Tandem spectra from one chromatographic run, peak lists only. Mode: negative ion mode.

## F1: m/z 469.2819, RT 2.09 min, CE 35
Peak m/z;int
69.0424;7
81.0096;7
96.9597;13
112.9849;33
180.9719;7
215.7554;7
248.9591;13
333.0718;29
335.7786;7
423.1212;22
441.2029;9
454.9114;8
469.2823;100

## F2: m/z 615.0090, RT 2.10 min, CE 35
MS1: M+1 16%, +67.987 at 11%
Peak m/z;int
92.0206;4
104.9987;100
123.1629;4
183.9125;4
201.2412;3
221.2292;4
293.0060;5
330.8191;4
419.7367;4

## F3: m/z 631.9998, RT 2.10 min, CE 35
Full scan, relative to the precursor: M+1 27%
Peak m/z;int
299.2578;100
409.9384;35
486.3326;33
585.3433;34

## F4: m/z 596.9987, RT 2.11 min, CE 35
Peak m/z;int
110.9482;34
152.9951;39
186.7773;33
238.8991;35
268.7065;35
281.2472;100
297.2415;81
307.2397;42
315.0478;39
357.0107;41
362.2304;37
375.0755;37
445.0479;33

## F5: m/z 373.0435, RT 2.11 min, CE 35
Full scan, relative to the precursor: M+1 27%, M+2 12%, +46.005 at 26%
Peak m/z;int
122.0947;22
144.0056;24
164.8379;20
179.2167;25
185.1677;27
225.0062;50
281.9398;26
285.1184;23
292.9528;23
304.9128;37
305.2140;100
357.0127;92

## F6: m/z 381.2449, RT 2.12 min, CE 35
Peak m/z;int
108.0606;11
123.0523;13
219.1926;11
360.7285;12
369.9128;11
381.2451;100

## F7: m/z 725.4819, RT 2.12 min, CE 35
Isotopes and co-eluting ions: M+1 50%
Peak m/z;int
123.0687;21
159.8511;23
280.9980;31
682.8413;23
703.1892;29
725.4866;100

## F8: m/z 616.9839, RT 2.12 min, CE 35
Peak m/z;int
84.0680;8
84.9902;29
178.9089;8
375.2377;15
462.2817;14
480.2954;100
481.2968;14
565.6721;8
570.3449;47
571.3468;18
603.6669;8

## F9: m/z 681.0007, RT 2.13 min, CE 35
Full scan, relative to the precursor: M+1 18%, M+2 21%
Peak m/z;int
84.9900;100
86.9871;5
108.0148;6
152.1004;5
170.9899;25
187.0989;5
265.9240;6
302.7377;6
617.6488;6
633.1620;7

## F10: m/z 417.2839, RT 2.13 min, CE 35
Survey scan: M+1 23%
Peak m/z;int
74.1042;75
112.9851;78
123.0422;100
130.9410;70
218.7694;75
259.0280;76
346.1101;73

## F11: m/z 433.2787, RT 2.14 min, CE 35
Peak m/z;int
78.0888;4
102.1024;5
109.9512;4
149.0087;29
160.9887;4
165.0399;100
167.2064;4
239.9194;4
297.2415;6

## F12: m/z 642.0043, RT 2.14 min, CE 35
Peak m/z;int
81.0151;46
98.9016;49
129.8728;44
172.9734;45
505.3185;62
595.3676;100

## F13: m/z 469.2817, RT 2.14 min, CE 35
Peak m/z;int
90.0583;23
112.9850;100
180.9716;29
235.7623;23
333.0719;83
423.1224;56
463.1445;24
469.2816;62

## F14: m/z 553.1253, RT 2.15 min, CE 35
Peak m/z;int
98.0278;18
112.9853;20
172.0863;17
225.0066;100
225.2803;19
236.1440;17
255.2314;26
266.1194;19
287.6871;17
335.7307;24
473.7636;19

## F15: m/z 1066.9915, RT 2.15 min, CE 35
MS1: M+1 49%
Peak m/z;int
102.9003;43
123.0475;60
144.8447;65
154.9977;87
164.1612;88
169.2042;64
181.1944;68
225.9657;67
243.9738;81
304.7008;92
413.4640;79
443.7963;91
574.1164;76
812.2225;100

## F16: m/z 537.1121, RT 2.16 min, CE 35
Peak m/z;int
112.9850;43
222.1737;7
223.0273;100
239.0575;8
248.9594;18
297.0450;10
359.0967;15
362.3262;8
377.9197;8
401.3739;10
421.3445;9
477.2607;9

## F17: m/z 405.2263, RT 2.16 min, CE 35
Peak m/z;int
68.8781;5
120.9683;5
169.1162;5
313.2564;8
331.2658;100
359.2609;11
395.0115;4

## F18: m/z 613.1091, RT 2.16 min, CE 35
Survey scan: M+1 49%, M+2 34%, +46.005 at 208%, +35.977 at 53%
Peak m/z;int
203.1162;39
223.0271;81
225.0064;100
255.2312;40
299.0247;41
314.7235;35
357.0123;56
401.3463;35
403.1265;41

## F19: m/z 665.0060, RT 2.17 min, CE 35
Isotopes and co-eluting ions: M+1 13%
Peak m/z;int
83.9399;40
84.9901;87
87.0082;100
94.1017;40
112.9850;45
128.1720;46
132.9740;41
139.1384;40
152.9618;46
173.0060;47
219.7519;45
235.9313;47
289.3505;46
294.6767;58
302.7346;42
483.0798;44
530.6806;50
637.6464;47

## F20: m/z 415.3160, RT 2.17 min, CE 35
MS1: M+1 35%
Peak m/z;int
65.2657;8
89.5161;10
94.1061;9
100.8025;8
102.0554;10
108.3872;8
108.7644;8
128.3400;9
131.4930;10
143.2619;8
145.4266;8
173.4045;100
245.4317;8

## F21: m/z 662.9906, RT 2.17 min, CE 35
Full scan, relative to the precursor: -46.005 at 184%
Peak m/z;int
84.9901;100
123.0881;29
254.9161;52
322.9024;50
354.7300;31
473.3087;36
474.9795;33
496.4190;35
550.5262;29

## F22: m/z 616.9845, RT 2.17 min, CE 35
Peak m/z;int
84.9901;33
92.9910;7
108.1099;9
111.9625;8
125.8630;7
214.8409;7
359.9864;7
375.2371;14
397.8277;8
409.6982;7
434.4619;8
462.2856;12
480.2955;100
481.2973;26
570.3453;66
571.3484;21

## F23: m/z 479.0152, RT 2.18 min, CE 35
Peak m/z;int
68.1506;10
68.3732;10
79.8106;10
93.9938;10
95.5881;9
116.6157;11
141.2657;10
173.4038;100
173.4129;26
176.3562;10
209.4868;10
211.4512;9
311.8300;10

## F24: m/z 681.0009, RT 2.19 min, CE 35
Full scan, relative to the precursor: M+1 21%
Peak m/z;int
84.9900;100
88.9831;4
96.0200;4
113.9750;5
120.8475;4
122.9646;4
124.8575;4
140.8374;5
170.9900;25
296.2499;5
309.2526;4
346.2962;4
402.8609;4
519.7941;5

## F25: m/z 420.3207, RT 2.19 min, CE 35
Peak m/z;int
89.0238;100
109.9754;11
148.9564;13
191.0100;10
251.8313;13
315.2397;12
326.4027;11
357.2810;25
359.0107;64
375.0414;35
375.2730;19
377.0201;15

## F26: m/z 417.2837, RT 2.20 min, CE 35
Peak m/z;int
84.0085;39
281.2470;100
411.8391;23

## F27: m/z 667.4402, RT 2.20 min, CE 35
Peak m/z;int
134.9867;37
152.0656;26
165.8859;25
174.9554;28
328.0109;29
340.8035;30
436.3697;32
464.0919;28
539.9971;27
667.4406;100

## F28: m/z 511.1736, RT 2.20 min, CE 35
Peak m/z;int
102.9562;41
123.0448;12
127.0963;15
138.9941;15
139.0004;13
147.1155;13
156.9986;14
164.9286;15
223.0157;13
225.9989;16
315.0606;37
326.7609;15
333.0716;100
360.2771;12
465.1682;93

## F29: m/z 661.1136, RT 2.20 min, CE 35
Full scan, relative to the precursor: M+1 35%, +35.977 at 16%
Peak m/z;int
91.0218;82
220.1464;77
223.0276;100
241.0564;82
347.9420;93
509.5384;84
615.3915;83

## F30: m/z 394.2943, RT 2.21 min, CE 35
Peak m/z;int
79.9702;75
86.8805;83
117.1271;96
142.1454;80
143.0368;89
212.9919;90
250.2881;88
265.0883;100
282.8236;89

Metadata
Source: Homo sapiens
MS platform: Obitrap ID-X Tribrid
Study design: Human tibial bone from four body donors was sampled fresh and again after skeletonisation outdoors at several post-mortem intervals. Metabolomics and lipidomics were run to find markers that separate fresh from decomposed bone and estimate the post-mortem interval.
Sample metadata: decomposition stage: Fresh; material: tibial bone; method: HILIC, negative ESI, metabolomics; clinical group: deceased body donor; time: 2-10 days (fresh, pre-placement)
Project: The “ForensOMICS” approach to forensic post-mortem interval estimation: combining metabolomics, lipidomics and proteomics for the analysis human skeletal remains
